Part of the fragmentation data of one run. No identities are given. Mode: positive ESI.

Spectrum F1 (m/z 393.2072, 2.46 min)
393.2092 , 1.00
391.2023 , 0.05
367.2525 , 0.08
365.1890 , 0.05
346.9352 , 0.05
336.8839 , 0.06
336.8614 , 0.07
334.8363 , 0.08
328.8987 , 0.07
319.1869 , 0.05
318.8604 , 0.08
309.9495 , 0.08
307.9883 , 0.09
302.9759 , 0.06
297.8193 , 0.06
297.7079 , 0.12
289.9750 , 0.05
286.0144 , 0.08
272.9224 , 0.06
271.9195 , 0.08
269.9365 , 0.09
260.9697 , 0.10
250.9767 , 0.07
242.9115 , 0.12
233.8967 , 0.07
232.9659 , 0.05
185.9793 , 0.08
185.0375 , 0.07
184.9456 , 0.06
180.9413 , 0.07
178.8921 , 0.05
154.9392 , 0.09
152.0402 , 0.07
109.0663 , 0.06
107.0826 , 0.07
100.9698 , 0.11

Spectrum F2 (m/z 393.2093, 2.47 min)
393.2118 , 1.00
373.9637 , 0.06
355.9482 , 0.03
351.7625 , 0.04
328.0859 , 0.03
316.9978 , 0.04
307.8514 , 0.04
300.9282 , 0.05
298.7966 , 0.05
294.8885 , 0.03
286.8413 , 0.04
279.9522 , 0.04
278.9713 , 0.05
273.0872 , 0.06
260.9680 , 0.05
260.1581 , 0.06
256.8903 , 0.06
255.0637 , 0.06
254.8746 , 0.05
243.9390 , 0.06
235.1071 , 0.05
218.9222 , 0.04
214.9174 , 0.04
212.8688 , 0.07
198.0093 , 0.07
176.0237 , 0.06
171.9016 , 0.06
164.9212 , 0.06
157.9604 , 0.06
154.0188 , 0.05
150.0100 , 0.05
134.0139 , 0.04
131.0004 , 0.04
98.9813 , 0.04
90.9496 , 0.05
85.0934 , 0.06

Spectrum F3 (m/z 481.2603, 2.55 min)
481.2646 , 1.00
478.2195 , 0.09
459.9444 , 0.08
432.2069 , 0.07
419.4008 , 0.13
398.9358 , 0.11
395.6514 , 0.05
392.8801 , 0.05
389.0741 , 0.09
378.3782 , 0.05
377.0002 , 0.07
375.0867 , 0.10
368.0438 , 0.07
364.2959 , 0.11
341.2343 , 0.09
340.9622 , 0.10
336.9295 , 0.09
334.8036 , 0.06
310.0722 , 0.06
300.9622 , 0.09
283.0757 , 0.11
248.9933 , 0.07
234.9668 , 0.10
231.0602 , 0.05
228.9770 , 0.07
220.8804 , 0.11
214.9570 , 0.11
189.0050 , 0.09
176.9330 , 0.09
174.9007 , 0.10
169.0048 , 0.07
162.9203 , 0.09
149.0081 , 0.10
128.9507 , 0.06
118.0781 , 0.09
106.0723 , 0.08

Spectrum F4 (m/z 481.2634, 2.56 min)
481.2607 , 1.00
474.2169 , 0.07
461.9873 , 0.09
426.8191 , 0.08
418.8264 , 0.07
381.8676 , 0.06
373.9906 , 0.08
372.0817 , 0.07
353.9518 , 0.12
340.0280 , 0.08
335.2084 , 0.06
334.8839 , 0.07
330.9176 , 0.07
314.8805 , 0.06
310.9828 , 0.13
299.0732 , 0.19
297.9302 , 0.08
296.8811 , 0.09
289.1108 , 0.06
286.9839 , 0.07
283.0569 , 0.06
274.9160 , 0.09
257.9946 , 0.06
252.8876 , 0.07
244.9897 , 0.08
244.9185 , 0.07
244.0989 , 0.09
200.9774 , 0.07
196.0229 , 0.07
193.9182 , 0.07
180.0018 , 0.09
132.9233 , 0.06
123.0512 , 0.06
113.0365 , 0.07
84.9596 , 0.07
84.0457 , 0.07

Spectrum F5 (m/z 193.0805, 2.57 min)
176.9328 , 0.05
174.9879 , 0.08
149.0113 , 0.09
144.9560 , 0.07
142.9672 , 0.08
136.0501 , 0.08
135.0438 , 1.00
133.0310 , 0.05
133.0154 , 0.04
132.9246 , 0.10
130.0163 , 0.10
128.9617 , 0.08
115.0177 , 0.05
107.0471 , 0.59
105.9972 , 0.09
105.0337 , 0.07
99.0192 , 0.09
98.9723 , 0.06
97.0281 , 0.07
90.9478 , 0.08
82.9371 , 0.06
80.9434 , 0.11

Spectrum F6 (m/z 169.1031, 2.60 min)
131.0029 , 0.07
127.0501 , 0.09
125.9921 , 0.26
124.1094 , 0.05
106.9945 , 0.10
105.0399 , 0.07
105.0155 , 0.12
104.0285 , 0.05
103.9746 , 0.07
102.9702 , 0.10
98.9723 , 0.08
88.9518 , 0.09
88.9083 , 0.09
87.9722 , 0.08
84.9588 , 1.00
79.0556 , 0.05
78.9941 , 0.09

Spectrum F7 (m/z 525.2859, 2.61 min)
525.2860 , 1.00
484.5023 , 0.04
480.1717 , 0.05
469.2563 , 0.07
462.3940 , 0.08
430.8602 , 0.05
423.1208 , 0.05
412.6649 , 0.14
405.9376 , 0.08
401.1158 , 0.04
384.9473 , 0.07
364.9140 , 0.07
364.8029 , 0.10
350.9017 , 0.09
328.8259 , 0.04
317.0442 , 0.08
303.0201 , 0.06
297.1372 , 0.07
287.1012 , 0.07
271.9425 , 0.08
264.9577 , 0.06
253.8380 , 0.05
241.0390 , 0.12
225.0576 , 0.07
174.8812 , 0.08
173.0184 , 0.08
116.0121 , 0.08

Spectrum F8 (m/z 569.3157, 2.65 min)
569.3168 , 1.00
491.1559 , 0.08
489.1873 , 0.06
477.9334 , 0.07
467.2425 , 0.05
462.9059 , 0.06
456.8989 , 0.08
443.8708 , 0.05
434.0926 , 0.08
424.9575 , 0.11
422.8453 , 0.05
417.8526 , 0.07
404.8896 , 0.05
397.0434 , 0.07
393.1652 , 0.06
384.8867 , 0.07
382.9697 , 0.05
380.9411 , 0.05
378.9657 , 0.07
370.7274 , 0.05
356.0297 , 0.06
346.8933 , 0.04
322.1679 , 0.05
311.9661 , 0.07
311.8456 , 0.05
308.8993 , 0.05
281.1317 , 0.10
272.1300 , 0.07
214.9140 , 0.09
170.0082 , 0.07
158.9617 , 0.07
153.1301 , 0.06
120.0780 , 0.05
99.9850 , 0.06
86.1006 , 0.09
84.0784 , 0.08

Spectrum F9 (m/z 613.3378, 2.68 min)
613.3452 , 1.00
583.8469 , 0.08
569.8057 , 0.07
564.2780 , 0.09
545.7905 , 0.08
534.1030 , 0.08
532.0142 , 0.07
515.7535 , 0.12
503.7765 , 0.09
501.1919 , 0.09
495.7210 , 0.09
490.9305 , 0.06
474.0076 , 0.09
442.1931 , 0.07
428.8566 , 0.08
424.4353 , 0.08
412.8415 , 0.06
411.9489 , 0.07
409.1489 , 0.07
405.2767 , 0.14
405.0096 , 0.07
362.9518 , 0.08
353.1409 , 0.10
349.0599 , 0.09
345.0010 , 0.06
337.9212 , 0.07
321.0879 , 0.10
301.0835 , 0.08
286.9919 , 0.06
278.9625 , 0.12
223.0483 , 0.06
217.1277 , 0.06
178.8853 , 0.07
158.9718 , 0.09
157.1355 , 0.09
156.0732 , 0.08

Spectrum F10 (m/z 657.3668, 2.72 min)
657.3650 , 1.00
622.0159 , 0.05
602.0193 , 0.10
583.0499 , 0.05
524.4719 , 0.09
514.9904 , 0.07
513.4741 , 0.10
510.1143 , 0.06
509.1991 , 0.06
488.2992 , 0.07
476.8401 , 0.06
461.9124 , 0.05
458.7942 , 0.08
455.2567 , 0.07
454.8139 , 0.06
431.0904 , 0.08
412.7953 , 0.09
412.2153 , 0.07
403.1822 , 0.07
386.8389 , 0.10
360.8296 , 0.07
326.9972 , 0.06
314.9297 , 0.09
299.0185 , 0.09
280.9351 , 0.06
269.1242 , 0.09
259.0916 , 0.05
247.9357 , 0.10
209.0058 , 0.06
203.0291 , 0.05
197.0896 , 0.06
185.0494 , 0.10
136.9159 , 0.08
97.0632 , 0.14
90.9781 , 0.09
86.0944 , 0.08

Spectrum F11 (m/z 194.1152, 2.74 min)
194.1181 , 0.06
169.1306 , 0.09
168.9306 , 0.08
154.9438 , 0.06
153.1410 , 0.07
146.9448 , 0.10
146.0274 , 0.06
136.0467 , 0.12
135.0436 , 1.00
134.9228 , 0.09
128.9603 , 0.07
127.0865 , 0.05
115.9928 , 0.07
111.0044 , 0.07
107.0489 , 0.65
99.0024 , 0.08
89.0366 , 0.08
80.0549 , 0.07

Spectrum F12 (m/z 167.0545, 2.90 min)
164.0410 , 0.06
153.9514 , 0.04
152.0665 , 0.04
151.0566 , 0.03
151.0229 , 0.06
149.0528 , 0.04
146.0299 , 0.03
143.9988 , 0.06
139.0884 , 0.03
130.9981 , 0.04
128.9697 , 0.02
125.0900 , 0.07
123.0788 , 0.03
122.0822 , 0.04
122.0324 , 0.05
121.0829 , 0.06
120.0822 , 0.12
119.0534 , 0.05
110.9732 , 0.03
107.0531 , 0.05
105.9414 , 0.03
103.0537 , 0.13
102.9716 , 0.05
95.0473 , 0.03
93.0677 , 0.03
92.9844 , 0.04
87.9537 , 0.04
84.9589 , 1.00
83.9283 , 0.06
76.9278 , 0.03

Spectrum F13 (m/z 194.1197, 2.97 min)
194.1173 , 0.22
188.9190 , 0.07
181.1484 , 0.09
135.0445 , 1.00
127.9599 , 0.08
126.9956 , 0.05
110.0377 , 0.07
107.0494 , 0.23
103.0577 , 0.08
100.9322 , 0.07
98.0594 , 0.07
97.0097 , 0.06
84.9612 , 0.12
77.0362 , 0.11

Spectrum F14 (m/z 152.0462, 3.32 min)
136.1021 , 1.00
123.0908 , 0.45
115.9931 , 0.31
110.0073 , 0.47
108.0663 , 0.41
105.0685 , 0.45
103.0536 , 0.53
96.9855 , 0.52
90.9729 , 0.28
88.9487 , 0.49
82.0624 , 0.57

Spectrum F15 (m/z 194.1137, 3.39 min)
194.1127 , 0.09
180.9685 , 0.09
164.9822 , 0.05
158.9464 , 0.05
152.1251 , 0.06
150.1016 , 0.09
148.9796 , 0.05
145.0149 , 0.08
141.1366 , 0.06
138.9475 , 0.06
136.0413 , 0.09
135.0431 , 1.00
134.0859 , 0.05
132.9554 , 0.06
132.9086 , 0.08
129.9422 , 0.06
124.9980 , 0.09
113.9422 , 0.06
111.9249 , 0.09
111.0112 , 0.06
109.0555 , 0.09
107.0488 , 0.82
105.0677 , 0.17
103.0534 , 0.06
98.0620 , 0.06
84.9609 , 0.25
82.9315 , 0.08
79.0532 , 0.08

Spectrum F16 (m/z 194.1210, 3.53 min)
183.0648 , 0.09
175.0837 , 0.11
166.9129 , 0.07
165.9687 , 0.08
164.9943 , 0.07
154.9358 , 0.07
135.0448 , 1.00
122.0966 , 0.08
108.9949 , 0.12
107.0485 , 0.50
98.0628 , 0.22
92.8997 , 0.08
88.0158 , 0.08
84.9604 , 0.11
80.9909 , 0.09

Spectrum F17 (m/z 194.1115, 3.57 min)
194.1084 , 0.11
160.9949 , 0.08
154.0710 , 0.05
147.0819 , 0.07
135.0431 , 1.00
113.9942 , 0.04
108.0503 , 0.05
108.0266 , 0.08
107.0487 , 0.37
98.0587 , 0.07
91.0557 , 0.08
84.9554 , 0.06
79.0532 , 0.09

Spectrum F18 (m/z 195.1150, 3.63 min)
174.9643 , 0.07
158.9351 , 0.06
156.9957 , 0.08
154.0724 , 0.15
136.9195 , 0.07
136.0481 , 0.28
135.9661 , 0.04
135.0436 , 1.00
110.0033 , 0.05
107.0489 , 0.41
98.0562 , 0.06
97.9911 , 0.06
95.9804 , 0.09
95.0584 , 0.07
84.9591 , 0.18
79.0522 , 0.17

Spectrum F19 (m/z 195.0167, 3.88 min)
176.0665 , 0.09
163.0762 , 0.09
160.9927 , 0.10
156.9605 , 0.09
155.0773 , 0.09
154.0743 , 0.14
153.0703 , 0.08
149.0038 , 0.05
140.9600 , 0.06
136.0554 , 0.07
135.0425 , 1.00
128.9843 , 0.11
126.9712 , 0.09
125.9383 , 0.12
124.1082 , 0.10
113.9412 , 0.08
108.0589 , 0.12
107.0476 , 0.78
102.9472 , 0.10
101.9519 , 0.08
98.0651 , 0.08
84.9545 , 0.07
79.0516 , 0.09

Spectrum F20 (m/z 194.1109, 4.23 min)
181.0716 , 0.07
172.9780 , 0.05
170.9593 , 0.06
151.0220 , 0.04
135.0430 , 1.00
107.0502 , 0.36
98.9763 , 0.05
98.0601 , 0.24
90.9028 , 0.05
82.9751 , 0.06
79.0530 , 0.07

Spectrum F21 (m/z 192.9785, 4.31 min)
160.9120 , 0.06
135.0430 , 1.00
131.0329 , 0.05
107.0489 , 0.45
100.9739 , 0.09
92.0587 , 0.12
86.9817 , 0.05
84.9603 , 0.05

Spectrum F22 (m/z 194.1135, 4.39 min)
194.1139 , 0.06
179.8913 , 0.07
168.9274 , 0.05
154.0717 , 0.07
144.9568 , 0.07
142.0173 , 0.07
136.0481 , 0.13
135.0434 , 1.00
134.9716 , 0.07
131.0000 , 0.08
114.9151 , 0.06
107.0467 , 0.47
98.0634 , 0.13
83.9395 , 0.05

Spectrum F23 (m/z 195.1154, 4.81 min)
189.9322 , 0.05
176.9891 , 0.10
161.9531 , 0.10
153.1009 , 0.05
136.0460 , 0.06
135.0433 , 1.00
132.9309 , 0.06
124.1083 , 0.08
111.0137 , 0.11
108.0540 , 0.08
107.0498 , 0.82
105.0487 , 0.13
98.0566 , 0.15
84.9586 , 0.11
79.0511 , 0.07

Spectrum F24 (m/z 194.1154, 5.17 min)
194.1158 , 0.18
180.9212 , 0.13
177.9359 , 0.07
136.0449 , 0.11
135.1590 , 0.07
135.0439 , 0.80
133.9780 , 0.12
131.0832 , 0.06
110.9771 , 0.06
108.0525 , 0.18
107.0494 , 1.00
106.9581 , 0.07
102.9684 , 0.07
98.9827 , 0.09
98.0588 , 0.18

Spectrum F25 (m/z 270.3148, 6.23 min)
270.3134 , 1.00
254.2412 , 0.05
245.1100 , 0.06
225.1074 , 0.04
214.0578 , 0.07
213.1345 , 0.08
207.0779 , 0.08
186.2201 , 0.29
152.0383 , 0.11
150.1057 , 0.08
135.1153 , 0.06
111.0930 , 0.06
105.0724 , 0.10

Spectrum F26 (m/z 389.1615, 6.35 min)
387.2756 , 0.13
354.2559 , 0.11
346.2000 , 0.06
341.3642 , 0.06
325.0737 , 0.05
323.0792 , 0.37
321.1375 , 0.11
305.0641 , 0.16
287.1140 , 0.09
287.0541 , 0.18
263.0986 , 0.09
250.0128 , 0.07
249.0408 , 0.14
248.0420 , 0.05
247.0449 , 1.00
230.9989 , 0.07
229.0322 , 0.23
217.2012 , 0.10
213.0263 , 0.07
211.0264 , 0.25
139.9877 , 0.09
134.0945 , 0.08
108.0568 , 0.08
108.0393 , 0.07
91.0545 , 0.22

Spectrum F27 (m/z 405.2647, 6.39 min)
405.2608 , 1.00
403.2516 , 0.05
377.2491 , 0.04
372.8615 , 0.06
368.8383 , 0.05
347.2566 , 0.06
329.2027 , 0.06
317.1958 , 0.05
261.1853 , 0.05
213.0685 , 0.10
179.9819 , 0.05
162.9433 , 0.06
149.0981 , 0.05
133.9767 , 0.04
98.0998 , 0.06

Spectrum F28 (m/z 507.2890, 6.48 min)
507.2936 , 1.00
505.3073 , 0.07
441.2260 , 0.10
437.2003 , 0.10
430.1815 , 0.06
403.2487 , 0.07
368.2162 , 0.11
363.9347 , 0.06
333.1819 , 0.08
320.8711 , 0.06
315.1936 , 0.05
270.0057 , 0.06
252.8748 , 0.06
228.2273 , 0.09
222.8836 , 0.09
203.0680 , 0.09
173.0600 , 0.05
172.0645 , 0.09
128.9494 , 0.08

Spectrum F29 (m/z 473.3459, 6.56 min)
473.3448 , 1.00
471.3381 , 0.09
427.3185 , 0.06
340.2062 , 0.04
317.1757 , 0.05
307.2273 , 0.03
289.9988 , 0.06
283.2582 , 0.07
207.1349 , 0.05
202.9601 , 0.04
201.9592 , 0.06
200.9547 , 0.15
184.8923 , 0.08
156.9621 , 0.04
140.9608 , 0.06
140.9010 , 0.08
135.0004 , 0.07
132.9622 , 0.06

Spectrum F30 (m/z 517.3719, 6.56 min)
517.3704 , 1.00
515.3691 , 0.06
457.3362 , 0.07
406.7811 , 0.08
381.1969 , 0.08
338.3362 , 0.05
323.1621 , 0.08
315.2006 , 0.07
264.9189 , 0.05
208.1718 , 0.09
197.1204 , 0.05
184.8916 , 0.11

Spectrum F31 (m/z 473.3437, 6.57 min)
473.3486 , 1.00
471.3173 , 0.10
357.2190 , 0.08
357.1302 , 0.04
338.3447 , 0.06
271.0688 , 0.07
259.1329 , 0.06
255.2247 , 0.07
252.8673 , 0.04
200.9516 , 0.11
186.1596 , 0.05
184.8897 , 0.08
158.9648 , 0.06
128.9521 , 0.06

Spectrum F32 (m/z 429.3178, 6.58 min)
429.3188 , 1.00
371.2824 , 0.09
325.3321 , 0.06
324.2798 , 0.06
314.8438 , 0.04
311.2841 , 0.06
310.7702 , 0.03
257.1850 , 0.04
226.9528 , 0.09
187.1370 , 0.05
185.8832 , 0.05
170.0372 , 0.03
161.0201 , 0.07
158.9648 , 0.32
104.9934 , 0.04
90.9765 , 0.46
81.0696 , 0.05

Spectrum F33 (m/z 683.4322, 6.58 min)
683.4365 , 1.00
681.4644 , 0.08
681.4145 , 0.06
604.4073 , 0.08
597.3311 , 0.07
533.8035 , 0.08
524.7286 , 0.09
500.1567 , 0.14
499.1247 , 0.05
482.2143 , 0.08
466.7581 , 0.11
434.9583 , 0.09
432.8235 , 0.08
417.1621 , 0.09
411.0841 , 0.06
410.1259 , 0.05
394.9090 , 0.10
389.2212 , 0.10
355.2561 , 0.08
343.2219 , 0.10
320.8621 , 0.09
308.9610 , 0.07
288.9471 , 0.08
242.9371 , 0.09
226.9489 , 0.09
226.8723 , 0.06
218.9120 , 0.10
214.9923 , 0.09
214.0134 , 0.10
190.9434 , 0.06
181.9980 , 0.09
90.9739 , 0.09

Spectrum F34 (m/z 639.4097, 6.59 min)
639.4049 , 1.00
637.2619 , 0.06
637.0507 , 0.05
614.5950 , 0.03
597.1785 , 0.05
585.6214 , 0.06
577.1855 , 0.05
553.2910 , 0.03
506.9162 , 0.03
475.2271 , 0.04
422.8736 , 0.06
392.8263 , 0.04
361.2433 , 0.04
361.1562 , 0.05
328.1416 , 0.03
311.2883 , 0.04
301.8807 , 0.04
228.8781 , 0.04
226.9521 , 0.05
200.9486 , 0.08
192.9244 , 0.05
184.8868 , 0.05
174.9732 , 0.04
163.0742 , 0.05
129.1276 , 0.07
106.9644 , 0.03
97.0965 , 0.05
90.9776 , 0.03

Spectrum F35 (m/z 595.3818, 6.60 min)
595.3854 , 1.00
592.4120 , 0.08
537.3630 , 0.07
501.1783 , 0.06
480.1277 , 0.05
441.3216 , 0.09
437.2253 , 0.06
432.2110 , 0.05
398.9883 , 0.09
360.2164 , 0.07
348.7850 , 0.05
336.9319 , 0.06
333.0674 , 0.07
322.8670 , 0.14
319.2246 , 0.06
317.2160 , 0.06
314.9606 , 0.10
311.2928 , 0.06
287.1677 , 0.09
270.8932 , 0.10
252.9336 , 0.16
252.8679 , 0.11
251.1338 , 0.07
213.0544 , 0.09
201.0282 , 0.07
200.9553 , 0.16
180.1006 , 0.11
179.1007 , 0.05
155.0966 , 0.11
127.0348 , 0.09
123.0409 , 0.09
80.9471 , 0.07

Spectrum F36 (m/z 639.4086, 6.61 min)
639.4099 , 1.00
637.0950 , 0.12
636.4772 , 0.05
581.4726 , 0.10
576.1484 , 0.07
493.2991 , 0.06
491.2991 , 0.06
460.2638 , 0.10
423.0323 , 0.09
412.7699 , 0.09
386.9724 , 0.08
347.0970 , 0.07
320.8606 , 0.10
264.9301 , 0.09
234.9064 , 0.06
232.9146 , 0.06
213.1036 , 0.08
200.9528 , 0.06
184.8859 , 0.10
134.9989 , 0.07
128.9541 , 0.09
123.0482 , 0.06
90.9749 , 0.09

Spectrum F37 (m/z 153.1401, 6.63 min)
153.1379 , 1.00
137.0990 , 0.05
125.1053 , 0.10
123.0904 , 0.05
112.0756 , 0.04
111.0928 , 0.04
109.0077 , 0.05
108.0606 , 0.04
107.0417 , 0.03
98.0595 , 0.04
96.0811 , 0.13
94.0550 , 0.04
79.0354 , 0.05

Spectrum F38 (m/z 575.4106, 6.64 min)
575.4086 , 1.00
573.3860 , 0.11
573.1551 , 0.06
444.1758 , 0.06
437.1804 , 0.08
435.2186 , 0.09
427.9972 , 0.14
403.2650 , 0.08
383.1332 , 0.11
346.7902 , 0.06
324.0562 , 0.05
300.8995 , 0.13
267.1164 , 0.06
265.1858 , 0.10
264.8727 , 0.12
262.8574 , 0.09
245.0378 , 0.13
233.1224 , 0.10
226.9540 , 0.09
200.9535 , 0.08
184.8888 , 0.18
139.0605 , 0.09

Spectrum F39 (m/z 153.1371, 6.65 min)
153.1385 , 1.00
151.0831 , 0.04
137.1100 , 0.03
134.0562 , 0.03
125.1084 , 0.03
115.9539 , 0.04
110.0657 , 0.03
96.0780 , 0.13
82.0631 , 0.03

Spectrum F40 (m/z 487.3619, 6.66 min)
487.3606 , 1.00
485.4775 , 0.04
485.3538 , 0.03
484.4667 , 0.03
471.2031 , 0.02
421.2071 , 0.03
349.2436 , 0.02
345.2455 , 0.05
319.1389 , 0.02
317.2427 , 0.02
312.2993 , 0.02
311.2860 , 0.02
307.1646 , 0.02
297.1353 , 0.02
284.8246 , 0.02
284.2675 , 0.04
283.2636 , 0.15
282.8155 , 0.03
281.8791 , 0.02
278.1036 , 0.02
257.2848 , 0.04
255.2314 , 0.07
247.1664 , 0.03
240.9207 , 0.02
229.2315 , 0.02
228.2309 , 0.15
226.9528 , 0.02
200.1998 , 0.10
158.9602 , 0.03
109.1139 , 0.02
102.0921 , 0.04
90.9763 , 0.03
88.0727 , 0.03
83.0077 , 0.02

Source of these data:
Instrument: maXis
Method: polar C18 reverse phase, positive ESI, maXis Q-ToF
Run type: blank
Project: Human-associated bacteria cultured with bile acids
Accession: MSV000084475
